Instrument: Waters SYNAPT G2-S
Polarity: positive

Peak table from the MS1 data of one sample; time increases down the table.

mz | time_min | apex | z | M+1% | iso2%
343.295 | 20.89 | 1.1e3 | - | - | -
832.236 | 20.89 | 9.2e2 | - | - | -
630.615 | 20.89 | 6.3e2 | - | - | -
455.311 | 20.89 | 6.2e2 | - | - | -
682.592 | 20.89 | 8.4e2 | - | - | -
469.327 | 20.89 | 6.1e2 | - | - | -
457.269 | 20.90 | 9.8e2 | - | - | -
701.554 | 20.91 | 1.1e3 | 1 | 37 | -
701.530 | 20.91 | 6.8e2 | - | - | -
661.515 | 20.91 | 6.8e2 | - | - | -
493.497 | 20.91 | 9.3e2 | - | - | -
361.367 | 20.92 | 7.6e2 | - | - | -
673.555 | 20.92 | 6.0e2 | - | - | -
816.706 | 20.94 | 1.2e3 | - | - | -
355.070 | 20.97 | 7.7e2 | - | - | -
711.519 | 20.97 | 1.1e3 | - | - | -
787.673 | 20.97 | 9.4e2 | - | - | -
241.234 | 20.97 | 8.8e2 | - | - | -
343.299 | 20.97 | 8.2e2 | - | - | -
493.533 | 21.01 | 1.2e3 | - | - | -
427.280 | 21.01 | 1.1e3 | - | - | -
815.705 | 21.01 | 1.0e3 | - | - | -
612.171 | 21.01 | 7.7e2 | - | - | -
277.216 | 21.01 | 6.5e2 | - | - | -
501.467 | 21.01 | 6.0e2 | - | - | -
296.297 | 21.02 | 6.2e2 | - | - | -
493.496 | 21.03 | 9.8e2 | - | - | -
605.539 | 21.04 | 6.9e2 | - | - | -
600.429 | 21.05 | 5.9e2 | - | - | -
367.334 | 21.05 | 1.0e3 | - | - | -
338.341 | 21.05 | 5.9e2 | - | - | -
361.365 | 21.06 | 1.1e3 | - | - | -
788.669 | 21.06 | 7.4e2 | - | - | -
561.558 | 21.06 | 6.6e2 | - | - | -
832.227 | 21.06 | 6.8e2 | - | - | -
695.535 | 21.07 | 9.5e2 | - | - | -
480.484 | 21.07 | 8.1e2 | - | - | -
371.327 | 21.07 | 7.5e2 | - | - | -
217.106 | 21.07 | 8.1e2 | - | - | -
687.557 | 21.07 | 8.0e2 | - | - | -
481.810 | 21.09 | 6.0e2 | - | - | -
788.677 | 21.09 | 6.1e2 | - | - | -
703.537 | 21.09 | 7.2e2 | - | - | -
787.656 | 21.10 | 9.6e2 | - | - | -
466.509 | 21.10 | 6.2e2 | - | - | -
692.594 | 21.15 | 7.9e2 | - | - | -
442.300 | 21.15 | 6.4e2 | - | - | -
673.552 | 21.15 | 7.0e2 | - | - | -
455.313 | 21.15 | 6.1e2 | - | - | -
507.547 | 21.16 | 7.5e2 | - | - | -
294.214 | 21.16 | 7.3e2 | - | - | -
240.268 | 21.16 | 8.4e2 | - | - | -
661.538 | 21.16 | 6.4e2 | - | - | -
514.529 | 21.16 | 8.2e2 | - | - | -
533.526 | 21.17 | 8.4e2 | 1 | 36 | -
227.200 | 21.19 | 9.5e2 | - | - | -
286.310 | 21.19 | 8.7e2 | - | - | -
355.070 | 21.19 | 8.5e2 | - | - | -
802.679 | 21.19 | 9.9e2 | - | - | -
717.523 | 21.19 | 7.3e2 | 1 | 72 | -
452.489 | 21.19 | 7.1e2 | - | - | -
834.232 | 21.19 | 6.9e2 | 1 | 50 | -
814.673 | 21.19 | 6.3e2 | - | - | -
814.684 | 21.20 | 1.2e3 | - | - | -
712.511 | 21.20 | 9.6e2 | - | - | -
787.652 | 21.25 | 7.7e2 | - | - | -
535.541 | 21.25 | 6.5e2 | - | - | -
703.553 | 21.25 | 6.4e2 | - | - | -
657.582 | 21.25 | 7.9e2 | - | - | -
801.667 | 21.25 | 7.0e2 | - | - | -
506.500 | 21.26 | 7.2e2 | - | - | -
507.509 | 21.26 | 6.3e2 | - | - | -
788.672 | 21.26 | 5.9e2 | - | - | -
535.544 | 21.26 | 7.7e2 | 1 | 43 | -
487.487 | 21.26 | 7.3e2 | 1 | 30 | -
133.086 | 21.27 | 6.0e2 | - | - | -
834.237 | 21.28 | 7.6e2 | - | - | -
605.548 | 21.28 | 7.1e2 | - | - | -
493.496 | 21.32 | 9.4e2 | - | - | -
696.538 | 21.32 | 6.2e2 | - | - | -
486.502 | 21.33 | 1.2e3 | - | - | -
329.314 | 21.33 | 6.1e2 | - | - | -
429.239 | 21.33 | 6.6e2 | 1 | 35 | -
254.212 | 21.33 | 6.5e2 | - | - | -
521.528 | 21.34 | 6.5e2 | - | - | -
214.916 | 21.35 | 6.3e2 | - | - | -
788.667 | 21.35 | 7.9e2 | - | - | -
368.425 | 21.36 | 1.2e3 | - | - | -
814.684 | 21.40 | 1.1e3 | - | - | -
787.655 | 21.40 | 8.0e2 | - | - | -
833.245 | 21.40 | 7.7e2 | - | - | -
464.357 | 21.40 | 8.2e2 | - | - | -
507.513 | 21.40 | 6.6e2 | - | - | -
466.502 | 21.40 | 6.1e2 | - | - | -
702.549 | 21.42 | 9.9e2 | - | - | -
613.175 | 21.42 | 6.2e2 | 1 | 43 | -
703.531 | 21.42 | 6.0e2 | - | - | -
834.237 | 21.43 | 6.5e2 | - | - | -
771.610 | 21.43 | 6.2e2 | - | - | -
536.157 | 21.43 | 6.0e2 | - | - | -
